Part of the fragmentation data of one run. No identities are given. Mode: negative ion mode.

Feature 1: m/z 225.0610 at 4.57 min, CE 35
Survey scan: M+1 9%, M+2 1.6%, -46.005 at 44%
178.9751 = 100

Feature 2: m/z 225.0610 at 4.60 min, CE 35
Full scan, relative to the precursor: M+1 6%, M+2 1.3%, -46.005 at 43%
179.0690 = 100

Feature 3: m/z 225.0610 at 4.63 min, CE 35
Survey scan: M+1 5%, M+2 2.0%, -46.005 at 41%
179.0540 = 100

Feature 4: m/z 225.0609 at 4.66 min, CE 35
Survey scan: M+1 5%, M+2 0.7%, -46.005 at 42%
178.9981 = 100

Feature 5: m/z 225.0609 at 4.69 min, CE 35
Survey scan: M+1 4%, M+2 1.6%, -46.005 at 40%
178.9463 = 100

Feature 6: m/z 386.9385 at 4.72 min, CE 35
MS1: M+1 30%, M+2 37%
272.9281 = 100

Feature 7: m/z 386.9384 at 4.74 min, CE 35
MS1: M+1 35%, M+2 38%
272.9175 = 100

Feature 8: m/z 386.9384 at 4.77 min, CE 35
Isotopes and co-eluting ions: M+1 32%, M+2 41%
272.9388 = 100

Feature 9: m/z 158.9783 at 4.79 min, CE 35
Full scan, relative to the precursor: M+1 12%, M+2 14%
114.9648 = 100
131.0034 = 7

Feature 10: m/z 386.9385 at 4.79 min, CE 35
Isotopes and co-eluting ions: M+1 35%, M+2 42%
272.9467 = 100

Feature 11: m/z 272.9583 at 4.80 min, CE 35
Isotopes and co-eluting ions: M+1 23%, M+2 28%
115.0005 = 7
116.0690 = 6
159.0186 = 100
159.9930 = 96
200.0715 = 3
229.7922 = 40

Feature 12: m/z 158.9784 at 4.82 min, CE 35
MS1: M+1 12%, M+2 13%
114.9845 = 100
130.9997 = 7

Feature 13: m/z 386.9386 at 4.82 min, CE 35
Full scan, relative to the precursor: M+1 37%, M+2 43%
272.9290 = 100

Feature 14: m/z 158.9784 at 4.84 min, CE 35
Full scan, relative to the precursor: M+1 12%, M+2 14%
114.9647 = 100
131.0188 = 6

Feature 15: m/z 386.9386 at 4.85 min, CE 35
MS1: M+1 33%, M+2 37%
272.9041 = 100

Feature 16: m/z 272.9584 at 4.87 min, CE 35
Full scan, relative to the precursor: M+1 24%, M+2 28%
114.9810 = 6
158.9906 = 100
228.8977 = 20

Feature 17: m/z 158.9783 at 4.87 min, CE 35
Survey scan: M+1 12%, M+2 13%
114.9657 = 100
130.9843 = 7

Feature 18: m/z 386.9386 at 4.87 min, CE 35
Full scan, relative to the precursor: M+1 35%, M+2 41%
272.9232 = 100

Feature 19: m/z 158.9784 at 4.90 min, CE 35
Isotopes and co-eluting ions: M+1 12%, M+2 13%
114.9643 = 100
130.9954 = 6

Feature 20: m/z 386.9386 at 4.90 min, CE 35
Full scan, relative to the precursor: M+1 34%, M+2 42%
272.9369 = 100

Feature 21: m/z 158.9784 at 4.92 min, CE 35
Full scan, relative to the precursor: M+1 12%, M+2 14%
114.9916 = 100
131.0001 = 7

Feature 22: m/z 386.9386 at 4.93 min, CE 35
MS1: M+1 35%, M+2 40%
272.8536 = 100

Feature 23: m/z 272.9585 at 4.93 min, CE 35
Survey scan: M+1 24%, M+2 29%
114.9824 = 6
116.0550 = 6
158.9927 = 99
159.9885 = 100
229.7861 = 40

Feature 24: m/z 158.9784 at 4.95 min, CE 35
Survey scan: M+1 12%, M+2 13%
114.9720 = 100
130.9722 = 6

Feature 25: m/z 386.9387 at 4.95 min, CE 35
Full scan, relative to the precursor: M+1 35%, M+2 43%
272.9234 = 100

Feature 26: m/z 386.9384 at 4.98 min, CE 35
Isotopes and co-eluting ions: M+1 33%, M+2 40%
272.9353 = 100

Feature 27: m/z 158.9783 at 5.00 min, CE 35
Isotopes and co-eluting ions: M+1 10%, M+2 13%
114.9192 = 100
131.0312 = 7

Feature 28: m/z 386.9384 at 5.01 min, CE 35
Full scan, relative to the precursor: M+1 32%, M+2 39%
272.9330 = 100

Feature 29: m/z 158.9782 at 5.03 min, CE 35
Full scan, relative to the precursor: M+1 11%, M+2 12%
114.9874 = 100
130.9994 = 7

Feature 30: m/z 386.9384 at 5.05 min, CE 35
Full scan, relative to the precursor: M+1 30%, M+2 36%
272.9266 = 100

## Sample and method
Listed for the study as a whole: Jatropha curcas, blank sample
Instrument: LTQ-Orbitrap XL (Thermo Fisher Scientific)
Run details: tissue: fruit; dev stage: stage 3; isolate: KDRI2022_SE15_JC0003; organism: Jatropha curcas
Study: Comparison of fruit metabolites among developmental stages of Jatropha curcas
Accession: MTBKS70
